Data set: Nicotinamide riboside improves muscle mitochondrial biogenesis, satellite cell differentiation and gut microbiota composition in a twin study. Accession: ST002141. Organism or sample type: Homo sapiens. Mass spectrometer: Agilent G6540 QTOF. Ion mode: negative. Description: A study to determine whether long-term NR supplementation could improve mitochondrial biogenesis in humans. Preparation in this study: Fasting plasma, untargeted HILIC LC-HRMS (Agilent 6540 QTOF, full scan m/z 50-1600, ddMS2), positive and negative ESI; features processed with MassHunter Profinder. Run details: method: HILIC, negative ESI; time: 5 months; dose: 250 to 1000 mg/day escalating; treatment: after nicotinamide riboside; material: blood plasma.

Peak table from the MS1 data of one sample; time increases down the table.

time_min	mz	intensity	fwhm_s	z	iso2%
11.65	428.996	1.3e3	4	-	-
11.65	246.989	9.3e2	5	-	-
11.65	975.004	9.1e2	4	-	-
11.65	951.005	8.9e2	9	-	-
11.66	749.004	1.3e3	26	-	-
11.66	665.006	1.2e3	6	-	-
11.66	633.003	1.2e3	14	-	-
11.66	398.993	1.2e3	6	-	-
11.66	310.994	1.1e3	10	-	-
11.66	330.992	1.1e3	9	-	-
11.66	304.994	1.0e3	6	-	-
11.66	815.009	9.0e2	13	-	-
11.66	964.999	8.8e2	5	-	-
11.67	346.994	1.4e3	36	-	-
11.67	570.999	1.4e3	51	-	-
11.67	624.998	1.3e3	35	-	-
11.67	588.999	1.2e3	18	-	-
11.67	687.008	1.2e3	6	-	-
11.67	274.987	1.1e3	15	-	-
11.67	666.993	9.9e2	4	-	-
11.67	841.001	9.9e2	12	-	-
11.67	911.005	9.7e2	10	-	-
11.68	446.993	1.4e3	21	-	-
11.68	614.999	1.4e3	49	-	-
11.68	807.002	1.0e3	39	-	-
11.69	640.998	1.4e3	62	-	-
11.69	352.995	9.8e2	7	-	-
11.69	889.005	9.1e2	26	-	-
11.70	526.999	1.4e3	41	-	-
11.70	754.999	1.1e3	12	-	-
11.70	837.011	9.6e2	6	-	-
11.70	746.995	9.0e2	4	-	-
11.71	608.998	1.3e3	28	-	-
11.71	510.997	1.3e3	37	-	-
11.71	781.002	1.2e3	68	-	-
11.71	665.001	1.1e3	4	-	-
11.71	799.005	1.1e3	51	-	-
11.71	331.001	1.1e3	4	-	-
11.71	855.008	9.9e2	29	-	-
11.71	288.997	9.5e2	11	-	-
11.71	826.996	9.3e2	6	-	-
11.72	661.005	1.4e3	15	-	-
11.72	739.000	1.2e3	11	-	-
11.72	363.000	1.1e3	9	-	-
11.72	292.988	1.1e3	10	-	-
11.72	893.010	1.0e3	10	-	-
11.72	969.005	1.0e3	41	-	-
11.72	236.985	8.8e2	3	-	-
11.73	713.003	1.4e3	45	-	-
11.73	436.995	1.3e3	29	-	-
11.73	704.999	1.3e3	70	-	-
11.73	707.000	1.2e3	15	-	-
11.73	777.005	1.1e3	6	-	-
11.73	272.996	9.6e2	11	-	-
11.74	250.995	1.4e3	21	-	-
11.74	632.996	1.3e3	5	-	-
11.74	629.000	1.2e3	13	-	-
11.74	659.008	1.2e3	7	-	-
11.74	927.005	1.1e3	65	-	-
11.74	835.011	1.1e3	7	-	-
11.74	744.992	1.0e3	5	-	-
11.74	246.981	9.5e2	6	-	-
11.74	1005.008	9.3e2	68	-	-
11.75	236.981	1.3e3	9	-	-
11.75	428.992	1.3e3	6	-	-
11.75	747.007	1.1e3	2	-	-
11.75	364.990	1.1e3	4	-	-
11.76	578.995	1.3e3	9	-	-
11.76	694.997	1.3e3	17	-	-
11.76	791.003	1.1e3	37	-	-
11.76	945.006	1.0e3	28	-	-
11.76	915.003	1.0e3	15	-	-
11.78	701.002	1.3e3	38	-	-
11.78	671.002	1.3e3	21	-	-
11.78	751.002	1.2e3	61	-	-
11.78	274.992	1.2e3	15	-	-
11.78	667.003	1.2e3	12	1	-
11.78	737.003	1.1e3	37	-	-
11.78	758.996	1.0e3	9	-	-
11.78	839.009	1.0e3	12	-	-
11.79	286.988	1.2e3	25	-	-
11.79	362.989	1.2e3	10	-	-
11.79	298.995	1.2e3	28	-	-
11.79	302.990	1.2e3	17	-	-
11.79	875.004	1.2e3	43	-	-
11.79	801.004	1.1e3	64	-	-
11.79	627.004	1.1e3	7	-	-
11.79	242.989	9.9e2	16	-	-
11.80	370.996	1.4e3	19	-	-
11.80	712.993	1.3e3	6	-	-
11.80	695.006	1.2e3	14	-	-
11.80	789.002	1.2e3	39	-	-
11.81	732.996	1.4e3	7	-	-
11.81	478.996	1.4e3	29	-	-
11.81	741.003	1.4e3	25	-	-
11.81	558.997	1.3e3	18	-	-
11.81	881.006	1.1e3	46	-	-
11.81	260.997	9.6e2	20	-	-
11.82	426.989	1.4e3	15	-	-
11.82	753.001	1.4e3	51	-	-
11.82	1033.996	1.2e3	3	1	-
11.82	805.011	1.0e3	6	-	-
11.82	330.991	1.0e3	9	-	-
11.82	739.007	9.4e2	7	-	-
11.82	216.993	8.8e2	17	-	-
11.83	607.006	1.2e3	4	-	-
11.83	292.986	1.0e3	5	-	-
11.84	404.992	1.4e3	13	-	-
11.84	677.001	1.1e3	44	-	-
11.84	915.009	1.1e3	17	-	-
11.84	877.003	1.0e3	18	-	-
11.84	246.999	1.0e3	9	-	-
11.85	731.002	1.3e3	62	-	-
11.85	693.002	1.2e3	44	-	-
11.85	302.994	1.1e3	4	-	-
11.85	951.007	9.8e2	35	-	-
11.85	855.005	9.4e2	13	-	-
11.86	449.001	1.4e3	3	-	-
11.86	402.993	1.3e3	40	-	-
11.86	726.999	1.2e3	31	-	-
11.86	873.005	1.1e3	72	-	-
11.86	364.996	1.1e3	9	-	-
11.86	834.999	1.0e3	28	-	-
11.86	224.996	9.0e2	9	-	-
11.87	474.998	1.4e3	13	-	-
11.87	809.005	1.3e3	47	-	-
11.87	656.998	1.3e3	20	-	-
11.87	629.004	1.1e3	7	-	-
11.87	703.003	1.1e3	11	-	-
11.87	895.002	1.0e3	46	-	-
11.88	420.992	1.4e3	3	-	-
11.88	660.995	1.1e3	6	-	-
11.88	1009.011	9.1e2	17	-	-
11.89	690.997	1.1e3	5	-	-
11.89	903.006	1.1e3	34	-	-
11.89	601.001	1.0e3	4	-	-
11.89	284.995	9.5e2	10	-	-
11.89	957.008	9.3e2	46	-	-
11.90	512.995	1.2e3	10	-	-
11.90	696.999	1.1e3	35	-	-
11.90	777.006	1.1e3	5	-	-
11.90	310.993	9.2e2	6	-	-
11.91	324.992	1.3e3	4	-	-
11.91	594.996	1.3e3	10	-	-
11.91	719.001	1.3e3	50	-	-
11.91	282.999	1.2e3	13	-	-
11.91	553.001	1.1e3	12	-	-
11.91	845.007	1.1e3	26	-	-
11.91	831.001	1.1e3	37	-	-
11.91	330.998	9.8e2	5	-	-
11.92	761.001	1.2e3	53	-	-
11.92	302.990	1.1e3	8	-	-
11.92	851.006	1.1e3	17	-	-
11.92	871.006	1.1e3	57	-	-
11.92	929.008	1.0e3	55	-	-
11.92	254.991	9.2e2	6	-	-
11.93	495.000	1.3e3	15	-	-
11.93	686.998	1.2e3	26	-	-
11.93	803.003	1.0e3	26	-	-
11.93	854.995	9.8e2	17	-	-
11.93	947.008	9.8e2	48	-	-
11.94	442.995	1.4e3	32	-	-
11.94	334.993	1.2e3	6	-	-
11.94	212.995	1.2e3	20	-	-
11.94	694.994	1.1e3	15	-	-
11.95	436.994	1.3e3	16	-	-
11.95	487.001	1.2e3	4	-	-
11.95	290.996	1.2e3	11	-	-
11.95	278.991	9.7e2	12	-	-
11.96	370.993	1.3e3	10	-	-
11.96	723.002	1.3e3	55	-	-
11.96	607.003	1.1e3	9	-	-
11.96	931.005	1.0e3	29	-	-
11.96	461.001	1.0e3	5	-	-
11.97	815.001	1.1e3	21	-	-
11.97	779.003	9.8e2	23	-	-
11.97	176.998	8.9e2	39	-	-
11.97	252.990	8.8e2	9	-	-
11.98	679.007	1.2e3	7	-	-
11.98	707.004	1.2e3	9	-	-
11.98	238.995	1.1e3	9	-	-
11.98	842.999	1.0e3	11	-	-
11.98	242.989	9.9e2	4	-	-
11.99	582.993	1.4e3	9	-	-
11.99	286.987	1.2e3	29	-	-
11.99	430.991	1.2e3	6	-	-
11.99	360.989	1.1e3	5	-	-
11.99	675.008	1.0e3	6	-	-
11.99	866.999	9.6e2	29	-	-
12.00	412.995	1.4e3	21	-	-
12.00	410.994	1.3e3	31	-	-
12.00	777.002	1.2e3	17	-	-
12.00	780.998	1.2e3	11	-	-
12.00	805.004	1.1e3	28	-	-
12.00	192.990	1.0e3	27	-	-
12.00	298.993	1.0e3	9	-	-
12.00	775.011	1.0e3	6	-	-
12.00	825.010	1.0e3	12	-	-
12.01	683.003	1.4e3	40	-	-
12.01	660.998	1.3e3	19	-	-
12.01	813.000	1.2e3	24	-	-
12.01	312.992	1.2e3	37	-	-
12.01	230.990	1.1e3	4	-	-
12.01	478.989	1.0e3	4	-	-
12.01	776.995	9.3e2	7	-	-
12.02	394.986	1.3e3	6	-	-
12.02	849.005	1.2e3	45	-	-
12.02	333.000	1.0e3	6	-	-
12.02	602.991	1.0e3	4	-	-
12.03	667.000	1.4e3	32	-	-
12.03	633.000	1.3e3	24	-	-
12.03	657.007	1.3e3	2	-	-
12.03	909.007	1.0e3	67	-	-
12.03	907.006	9.6e2	23	-	-
12.04	736.999	1.3e3	17	-	-
12.04	292.986	1.2e3	6	-	-
12.04	795.001	1.2e3	29	-	-
12.05	547.004	1.4e3	9	-	-
12.05	839.003	1.2e3	24	-	-
12.05	618.997	1.2e3	6	-	-
12.05	310.992	1.1e3	7	-	-
12.05	891.009	9.6e2	17	-	-
12.06	346.993	1.4e3	18	-	-
12.06	642.998	1.2e3	26	-	-
12.06	558.997	1.2e3	17	-	-
12.06	937.004	1.1e3	79	-	-
12.06	650.994	1.1e3	6	-	-
12.06	930.992	9.0e2	4	-	-
12.06	836.994	8.8e2	6	-	-
12.07	737.006	1.1e3	6	-	-
12.08	463.001	1.3e3	12	-	-
12.08	468.999	1.2e3	5	-	-
12.08	779.008	1.1e3	10	-	-
12.08	282.993	1.1e3	16	-	-
12.08	687.008	1.1e3	5	-	-
12.08	572.991	1.0e3	9	-	-
12.09	382.994	1.4e3	12	-	-
12.09	316.990	1.4e3	16	-	-
12.09	861.002	1.0e3	11	-	-
12.09	310.996	9.9e2	4	-	-
12.09	873.002	9.2e2	16	-	-
12.09	1009.004	8.9e2	12	-	-
12.10	420.995	1.4e3	18	-	-
12.10	619.003	1.3e3	11	-	-
12.11	513.001	1.4e3	24	-	-
12.11	485.002	1.3e3	4	-	-
12.11	330.993	1.2e3	12	-	-
12.11	586.993	1.2e3	5	-	-
12.11	787.004	1.1e3	32	-	-
12.11	677.009	1.0e3	3	-	-
12.11	1007.010	9.9e2	18	-	-
12.11	791.012	9.0e2	4	-	-
12.12	372.999	1.4e3	12	-	-
12.12	334.994	1.3e3	6	-	-
12.12	679.004	1.1e3	3	-	-
12.12	815.011	1.1e3	17	-	-
12.12	889.012	9.7e2	9	-	-
12.12	661.006	9.4e2	4	-	-
12.13	384.997	1.4e3	20	-	-
12.13	346.996	1.3e3	13	-	-
12.13	749.000	1.3e3	20	-	-
12.13	755.002	1.1e3	20	-	-
12.13	734.996	9.9e2	5	-	-
12.14	412.994	1.4e3	20	-	-
12.14	405.000	1.4e3	10	-	-
12.14	291.006	1.1e3	6	-	-
12.14	644.998	1.1e3	6	-	-
12.14	364.996	1.0e3	15	-	-
12.14	741.002	1.0e3	14	-	-
12.14	1023.009	9.5e2	18	-	-
12.15	340.994	1.4e3	15	-	-
12.15	470.993	1.3e3	11	-	-
12.15	705.006	1.2e3	6	-	-
12.15	316.995	1.0e3	13	-	-
12.16	794.997	1.0e3	5	-	-
12.17	406.996	1.4e3	12	-	-
12.17	398.993	1.3e3	5	-	-
12.17	825.002	1.2e3	7	-	-
12.17	853.004	9.5e2	20	-	-
12.18	801.003	1.4e3	29	-	-
12.18	719.007	1.3e3	5	-	-
12.18	246.982	1.1e3	7	-	-
12.19	492.996	1.3e3	6	-	-
12.19	758.999	9.9e2	9	-	-
12.19	190.993	9.5e2	8	-	-
12.20	594.995	1.3e3	5	-	-
12.20	354.998	1.3e3	3	-	-
12.20	296.993	1.2e3	7	-	-
12.21	506.998	1.4e3	10	-	-
12.21	648.999	1.3e3	22	-	-
12.21	392.990	1.3e3	8	-	-
12.21	540.993	1.3e3	11	-	-
12.21	600.999	1.3e3	17	-	-
12.21	514.993	1.3e3	7	-	-
12.21	681.002	1.3e3	31	-	-
12.21	298.992	1.0e3	6	-	-
12.21	305.003	9.3e2	4	-	-
12.22	410.992	1.4e3	12	-	-
12.22	432.992	1.4e3	6	-	-
12.22	678.996	1.0e3	5	-	-
12.23	338.996	1.4e3	4	-	-
12.23	592.998	1.3e3	70	-	-
12.23	298.997	1.2e3	18	-	-
12.23	945.012	9.8e2	15	-	-
12.23	927.005	9.1e2	19	-	-
12.24	685.000	1.4e3	89	-	-
12.24	360.993	1.4e3	17	-	-
12.24	777.012	1.1e3	8	-	-
12.24	272.998	1.1e3	6	-	-
12.24	289.003	9.0e2	5	-	-
12.24	981.012	8.8e2	34	-	-
12.25	715.001	1.3e3	77	-	-
12.25	382.998	1.3e3	11	-	-
12.25	291.004	9.6e2	6	-	-
12.25	1017.010	8.9e2	24	-	-
12.26	543.001	1.2e3	4	-	-
12.26	330.991	1.2e3	17	-	-
12.26	699.006	1.1e3	7	-	-
12.27	633.002	1.2e3	9	-	-
12.27	880.999	1.1e3	17	-	-
12.27	899.013	9.0e2	4	-	-
12.27	844.999	8.8e2	7	-	-
12.28	398.996	1.1e3	7	-	-
12.28	803.011	1.0e3	13	-	-
12.28	222.999	9.4e2	26	-	-
12.28	885.000	9.3e2	4	-	-
12.29	328.990	1.2e3	5	-	-
12.29	622.991	1.1e3	6	-	-
12.30	226.992	1.3e3	19	-	-
12.30	304.991	1.3e3	6	-	-
12.30	696.994	1.2e3	7	-	-
12.30	284.995	1.1e3	14	-	-
12.30	915.006	9.3e2	21	-	-
12.31	402.995	1.4e3	10	-	-
12.31	410.995	1.1e3	5	-	-
12.31	288.992	1.0e3	5	-	-
12.33	438.997	1.4e3	12	-	-
12.33	829.000	1.2e3	29	-	-
12.33	312.988	1.1e3	7	-	-
12.34	680.996	1.2e3	5	-	-
12.34	979.012	9.6e2	7	-	-
12.34	933.001	8.8e2	17	-	-
12.35	725.002	1.3e3	75	-	-
12.35	835.008	9.7e2	35	-	-
12.36	767.005	1.4e3	17	-	-
12.36	366.991	1.2e3	7	-	-
12.36	911.006	9.5e2	39	-	-
12.37	384.994	1.3e3	12	-	-
12.37	606.992	1.2e3	10	-	-
12.37	691.000	1.1e3	27	-	-
12.37	246.999	1.0e3	9	-	-
12.37	290.996	9.8e2	6	-	-
12.38	336.991	1.4e3	8	-	-
12.38	514.995	1.4e3	7	-	-
12.38	635.000	1.3e3	12	-	-
12.38	607.002	1.3e3	4	-	-
12.38	466.999	1.3e3	5	-	-
12.38	532.999	1.2e3	7	-	-
12.38	316.991	1.2e3	9	-	-
12.38	737.008	1.1e3	4	-	-
12.38	284.996	1.1e3	9	-	-
12.39	611.002	1.4e3	15	1	91
12.39	760.998	1.1e3	7	-	-
12.41	370.996	1.4e3	30	-	-
12.41	310.997	8.9e2	7	-	-
12.42	460.999	1.2e3	6	-	-
12.42	657.008	1.2e3	5	-	-
12.42	386.998	1.1e3	4	-	-
12.42	328.992	1.1e3	5	-	-
12.43	742.998	1.1e3	10	-	-
12.44	500.990	1.3e3	7	-	-
12.45	713.009	1.3e3	5	-	-
12.45	831.011	1.0e3	4	-	-
12.45	252.984	1.0e3	7	-	-
12.46	851.001	1.1e3	32	-	-
12.46	182.989	9.1e2	7	-	-
